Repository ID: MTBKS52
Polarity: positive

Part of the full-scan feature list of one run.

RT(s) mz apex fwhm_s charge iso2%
260 117.965 4.1e0 3 - -
261 186.965 2.2e1 5 - -
261 313.079 4.1e0 4 - -
262 115.968 1.6e1 6 - -
262 158.008 1.5e1 8 - -
262 100.513 1.0e1 4 - -
262 114.971 6.9e0 5 - -
262 130.008 5.1e0 3 - -
263 810.111 3.7e1 2 - -
263 593.138 1.1e1 4 - -
263 179.077 3.9e1 3 - -
263 779.179 2.1e1 3 - -
263 105.039 1.3e1 2 - -
264 811.122 3.4e1 3 - -
264 665.084 1.9e1 5 - -
264 137.993 4.1e0 7 - -
264 422.075 5.1e0 4 - -
265 841.120 2.4e1 4 - -
265 1303.270 2.3e1 3 - -
266 155.004 2.8e1 9 - -
266 111.980 1.4e1 3 - -
267 809.203 6.1e0 4 - -
268 111.022 3.9e1 14 - -
268 111.973 1.2e1 6 - -
269 115.968 1.4e1 3 - -
269 182.988 1.4e1 3 - -
269 130.971 3.9e1 43 - -
269 186.963 2.4e1 6 - -
269 111.524 5.1e0 5 - -
270 771.216 3.1e1 3 - -
270 184.973 4.1e0 4 - -
270 155.004 2.5e1 11 - -
270 139.961 7.1e0 3 - -
270 157.037 6.1e0 4 - -
271 780.093 5.1e0 4 - -
271 777.060 1.4e1 3 - -
271 593.180 1.3e1 5 - -
272 279.174 4.1e1 2 - -
272 107.079 4.1e0 5 - -
273 569.332 7.1e0 3 - -
273 149.966 7.1e0 5 - -
274 169.986 1.5e1 5 - -
274 110.019 1.1e1 6 - -
274 179.071 5.1e0 5 - -
274 269.090 5.1e0 3 - -
275 102.010 5.1e0 8 - -
276 787.210 2.9e1 4 - -
277 582.161 1.5e1 4 - -
277 163.136 1.2e1 3 - -
278 171.997 6.3e0 8 - -
279 100.509 1.0e1 12 - -
279 593.149 3.3e1 3 - -
279 112.019 1.5e1 11 - -
280 359.158 2.0e1 4 - -
281 788.197 1.8e1 5 - -
281 112.967 6.1e0 7 - -
282 111.985 1.5e1 4 - -
283 155.001 2.1e1 5 - -
283 112.023 1.3e1 3 - -
283 465.117 1.1e1 5 - -
283 115.963 9.1e0 4 - -
283 184.987 7.1e0 5 - -
284 448.099 2.7e1 4 - -
284 578.174 1.1e1 8 - -
284 114.980 6.6e0 4 - -
284 172.007 6.3e0 4 - -
284 452.109 4.1e0 3 - -
285 271.066 6.1e0 4 - -
286 596.170 1.1e1 4 - -
286 434.008 4.1e0 4 - -
287 169.984 1.3e1 7 - -
287 100.010 5.2e0 5 - -
287 153.014 5.1e0 6 - -
288 128.955 3.9e1 31 - -
289 624.276 7.1e0 3 - -
289 155.004 2.2e1 6 - -
290 595.171 3.7e1 8 - -
290 855.146 3.2e1 4 - -
290 165.055 2.2e1 3 - -
290 171.154 7.0e0 7 - -
290 142.958 6.1e0 6 - -
291 826.148 2.7e1 4 - -
291 833.200 1.6e1 4 - -
291 809.156 1.6e1 4 - -
292 494.147 3.7e1 3 - -
292 177.061 3.4e1 5 - -
292 1595.320 2.2e1 4 1 -
292 413.068 3.0e1 4 - -
292 414.070 1.5e1 3 - -
293 827.133 2.7e1 2 - -
293 649.088 1.8e1 3 - -
294 100.507 7.1e0 4 - -
295 386.128 6.1e0 5 - -
295 110.021 1.3e1 11 - -
296 112.018 1.9e1 6 - -
296 207.073 2.8e1 3 - -
296 149.026 4.1e0 5 - -
297 201.019 1.9e1 4 - -
298 567.171 2.2e1 4 - -
298 111.982 1.2e1 4 - -
298 102.095 2.2e1 11 - -
299 771.202 3.8e1 4 - -
299 182.988 1.8e1 4 - -
299 700.189 1.6e1 4 - -
300 596.168 1.1e1 5 - -
300 171.998 9.1e0 5 - -
300 128.955 3.5e1 13 - -
301 155.005 2.9e1 7 - -
301 189.094 1.3e1 4 - -
301 578.148 1.8e1 5 - -
301 143.963 7.2e0 5 - -
302 186.960 2.1e1 2 - -
302 159.970 7.1e0 5 - -
302 142.968 9.1e0 4 - -
303 655.191 2.0e1 4 - -
303 701.155 2.0e1 2 - -
303 112.022 1.5e1 5 - -
303 130.009 4.1e0 5 - -
303 595.166 2.2e1 3 - -
303 184.984 5.1e0 4 - -
304 114.977 8.1e0 5 - -
304 201.008 1.5e1 8 - -
304 594.287 8.0e0 5 - -
304 111.521 5.1e0 3 - -
305 102.091 1.9e1 6 - -
305 117.961 6.1e0 2 - -
306 626.179 4.2e1 2 - -
307 128.957 4.1e1 23 - -
308 787.209 3.7e1 5 - -
308 185.989 1.2e1 5 - -
309 112.966 7.7e0 3 - -
309 655.213 1.5e1 3 - -
309 594.266 6.1e0 4 - -
311 100.510 1.4e1 4 - -
311 315.240 5.1e0 3 - -
311 131.969 4.1e0 2 - -
312 434.116 4.2e1 4 - -
312 236.953 4.1e0 4 - -
312 130.972 3.3e1 5 - -
312 155.002 2.7e1 8 - -
312 102.093 2.6e1 4 - -
313 111.988 2.0e1 10 - -
313 625.168 6.1e0 4 - -
314 786.203 1.8e1 3 - -
315 107.080 4.1e0 5 - -
315 891.169 2.5e1 5 - -
316 892.202 1.5e1 5 - -
317 590.079 1.8e1 5 - -
317 354.095 2.2e1 4 - -
318 525.131 2.9e1 3 - -
318 186.964 2.6e1 9 - -
318 522.256 1.0e1 5 - -
318 159.964 9.1e0 5 - -
318 1531.328 3.0e1 3 - -
318 1041.195 2.6e1 3 - -
318 493.949 2.3e1 4 - -
318 593.056 2.2e1 4 - -
318 115.972 1.0e1 6 - -
319 117.940 5.1e0 5 - -
320 799.176 2.4e1 4 - -
320 102.096 2.2e1 9 - -
320 799.162 2.4e1 4 - -
320 111.989 1.2e1 4 - -
321 191.148 3.5e1 4 - -
321 141.006 4.1e0 3 - -
322 186.957 2.1e1 5 - -
322 184.983 7.1e0 5 - -
322 816.216 2.5e1 3 - -
323 835.252 1.7e1 4 - -
323 241.890 6.1e0 3 - -
323 163.138 5.1e0 3 - -
323 142.973 9.1e0 4 - -
323 786.199 8.1e0 5 - -
324 102.092 1.8e1 5 - -
324 107.072 5.1e0 4 - -
326 112.018 2.2e1 5 - -
326 110.019 1.7e1 3 - -
327 130.009 6.5e0 8 - -
327 660.213 1.6e1 4 - -
327 111.522 8.1e0 6 - -
328 111.985 1.6e1 7 - -
328 659.196 2.9e1 5 - -
329 107.071 5.1e0 3 - -
329 128.953 3.5e1 7 1 -
330 491.125 1.0e1 6 - -
330 171.992 7.1e0 3 - -
330 182.191 4.1e0 5 - -
331 772.218 4.1e1 4 - -
331 112.967 1.1e1 4 - -
331 130.968 3.9e1 10 - -
331 516.168 1.5e1 5 - -
332 201.016 1.5e1 6 - -
332 754.233 7.1e0 5 - -
332 790.465 4.1e0 4 - -
333 802.217 2.8e1 3 - -
333 715.173 2.7e1 3 - -
334 835.283 1.5e1 3 - -
334 100.510 1.0e1 4 - -
334 595.304 1.7e1 3 - -
334 102.021 9.1e0 4 - -
334 111.523 7.1e0 8 - -
335 169.981 1.0e1 4 - -
335 391.292 6.1e0 5 - -
335 112.522 4.1e0 7 - -
336 110.016 1.6e1 8 - -
336 155.001 3.0e1 2 - -
337 102.093 2.0e1 11 - -
337 182.989 2.0e1 3 - -
337 142.969 1.0e1 8 - -
338 719.214 3.8e1 2 - -
338 114.967 1.0e1 6 - -
339 102.096 2.2e1 7 - -
339 138.972 3.0e0 4 - -
339 186.959 2.8e1 6 - -
339 803.225 2.2e1 4 - -
341 567.176 2.9e1 3 - -
341 567.164 2.3e1 5 - -
342 111.974 5.6e0 4 - -
342 125.974 4.1e0 4 - -
343 115.965 1.3e1 10 - -
343 916.485 6.1e0 4 - -
343 139.025 4.1e0 4 - -
344 113.017 4.1e0 2 - -
345 155.004 2.6e1 4 - -
345 110.022 1.9e1 3 - -
345 549.122 1.5e1 5 - -
345 241.892 1.1e1 8 - -
346 412.053 2.8e1 4 - -
346 413.042 1.4e1 4 - -
346 158.007 1.9e1 8 - -
346 242.904 4.1e0 3 - -
347 579.137 3.5e1 4 - -
347 102.097 2.9e1 7 - -
347 130.011 8.1e0 7 - -
347 184.986 7.2e0 6 - -
348 128.958 4.2e1 6 - -
348 580.156 1.0e1 4 - -
349 201.013 2.1e1 3 - -
349 171.994 1.1e1 3 - -
349 142.973 1.0e1 7 - -
349 112.015 2.4e1 5 - -
350 110.023 1.6e1 4 - -
351 112.020 2.5e1 11 - -
351 195.916 4.1e0 5 - -
351 126.963 6.3e0 4 - -
351 171.153 5.1e0 7 - -
352 159.968 6.1e0 5 - -
352 155.982 4.1e0 4 - -
353 169.983 8.5e0 4 - -
353 236.178 7.1e0 2 - -
353 130.970 4.0e1 20 - -
353 115.969 1.5e1 5 - -
354 139.042 2.9e1 3 - -
354 102.093 2.0e1 10 - -
354 156.969 8.1e0 4 - -
355 121.031 1.5e1 4 - -
355 100.512 1.3e1 11 - -
355 111.986 1.7e1 11 - -
357 201.007 2.0e1 6 - -
357 159.970 1.0e1 3 - -
358 687.207 1.2e1 4 - -
358 139.024 6.1e0 3 - -
358 149.026 4.1e0 4 - -
358 156.012 5.1e0 5 - -
359 186.961 2.9e1 8 - -
359 111.523 1.0e1 7 - -
359 110.021 2.2e1 19 - -
359 158.004 1.6e1 5 - -
359 126.961 5.1e0 3 - -
360 117.964 7.1e0 12 - -
360 140.993 7.1e0 3 - -
360 100.014 5.1e0 4 - -
361 112.020 2.5e1 9 - -
361 115.969 1.7e1 6 - -
361 184.994 7.1e0 2 - -
362 1463.440 8.1e0 4 - -
362 139.022 8.1e0 4 - -
363 699.199 3.9e1 5 - -
363 100.514 1.6e1 5 - -
364 202.013 5.1e0 5 - -
364 659.196 3.9e1 4 - -
364 208.946 6.1e0 4 - -
364 151.951 4.1e0 5 - -
365 130.971 4.2e1 8 - -
365 102.015 9.5e0 4 - -
365 776.207 8.1e0 2 1 -
365 201.014 1.8e1 5 - -
365 149.955 7.1e0 4 - -
366 115.964 1.5e1 4 - -
366 527.163 1.0e1 4 - -
366 153.947 4.1e0 5 - -
367 143.966 9.5e0 7 - -
367 139.020 7.9e0 3 - -
367 690.209 2.2e1 4 - -
368 143.040 4.1e0 4 - -
369 114.976 1.1e1 5 - -
369 145.932 6.4e0 5 - -
369 107.074 4.5e0 3 - -
370 124.961 4.1e0 3 - -
370 112.963 1.0e1 5 - -
371 156.996 4.1e0 4 - -
371 112.017 3.3e1 5 - -
371 159.969 1.4e1 10 - -
371 172.004 8.3e0 4 - -
372 102.094 2.2e1 7 - -
372 137.988 5.1e0 4 - -
372 1702.276 4.1e0 6 - -
373 115.970 1.8e1 12 - -
374 155.001 3.3e1 5 - -
374 107.080 5.1e0 5 - -
375 158.007 1.5e1 5 - -
376 241.893 1.2e1 3 - -
376 100.511 1.8e1 8 - -
376 102.036 6.1e0 3 - -
377 112.019 3.1e1 9 - -
377 137.999 5.1e0 4 - -
378 155.005 3.3e1 7 - -
378 112.520 7.1e0 4 - -
378 481.316 2.1e1 3 - -
378 156.969 8.9e0 5 - -
378 613.147 7.7e0 3 - -
379 139.985 1.0e1 5 - -
379 114.974 8.8e0 6 - -
379 102.015 8.1e0 2 - -
380 197.142 4.1e0 4 - -
380 102.510 5.1e0 5 - -
381 182.985 1.9e1 3 - -
381 111.982 1.3e1 5 - -
381 145.937 7.1e0 3 - -
381 158.008 1.4e1 5 - -
381 276.879 4.1e0 3 - -
382 143.963 9.1e0 4 - -
383 873.172 2.4e1 5 - -
383 112.959 8.1e0 4 - -
383 202.963 4.8e0 7 - -
383 801.233 1.5e1 4 - -
383 802.217 1.3e1 3 - -
383 778.227 8.1e0 4 - -
383 979.277 5.1e0 3 - -
384 201.013 1.9e1 6 - -
384 143.055 6.1e0 3 - -
385 186.963 3.3e1 5 - -
385 155.002 2.7e1 4 - -
385 142.962 1.0e1 3 - -
386 110.019 1.8e1 8 - -
386 159.969 1.0e1 8 - -
387 236.947 8.1e0 3 - -
387 114.970 7.1e0 5 - -
388 117.939 5.1e0 5 - -
388 102.037 4.1e0 4 - -
388 201.008 2.3e1 4 - -
388 110.023 2.0e1 11 - -
388 130.014 6.1e0 8 - -
389 126.954 5.1e0 6 - -
389 185.989 1.3e1 4 - -
389 208.941 4.1e0 4 - -
390 128.957 4.3e1 9 - -
390 183.994 4.1e0 3 - -
391 130.014 6.1e0 8 - -
391 142.960 1.2e1 3 - -
391 112.521 5.1e0 3 - -
392 112.020 2.3e1 26 - -
392 241.894 1.0e1 3 - -
392 158.008 1.6e1 4 - -
392 149.945 4.1e0 3 - -
393 128.032 4.1e0 5 - -
393 139.991 1.4e1 5 - -
393 699.198 1.0e1 3 - -
394 100.508 1.3e1 8 - -
395 186.965 3.3e1 4 - -
395 159.972 1.1e1 6 - -
395 143.957 1.1e1 5 - -
395 549.313 2.1e1 5 - -
395 126.962 6.1e0 3 - -
395 101.510 4.1e0 3 - -
396 117.970 7.1e0 8 - -
396 315.240 1.3e1 3 - -
397 241.889 9.7e0 5 - -
398 100.014 6.0e0 9 - -
398 764.411 4.1e0 3 - -
399 139.997 9.6e0 6 - -
400 186.959 2.7e1 7 - -
400 143.965 1.3e1 5 - -
400 130.010 7.1e0 4 - -
400 117.934 6.1e0 3 - -
401 111.993 1.3e1 5 - -
403 111.520 1.3e1 10 - -
403 114.971 8.3e0 6 - -
403 100.010 4.9e0 8 - -
404 100.511 2.0e1 24 - -
404 185.986 1.9e1 4 - -
404 147.976 3.3e0 6 - -
404 125.967 4.1e0 5 - -
405 130.973 4.3e1 6 - -
405 110.019 2.0e1 9 - -
406 158.003 1.1e1 5 - -
406 165.993 6.1e0 4 - -
407 111.983 1.4e1 4 - -
407 141.004 5.1e0 4 - -
408 182.987 2.9e1 5 - -
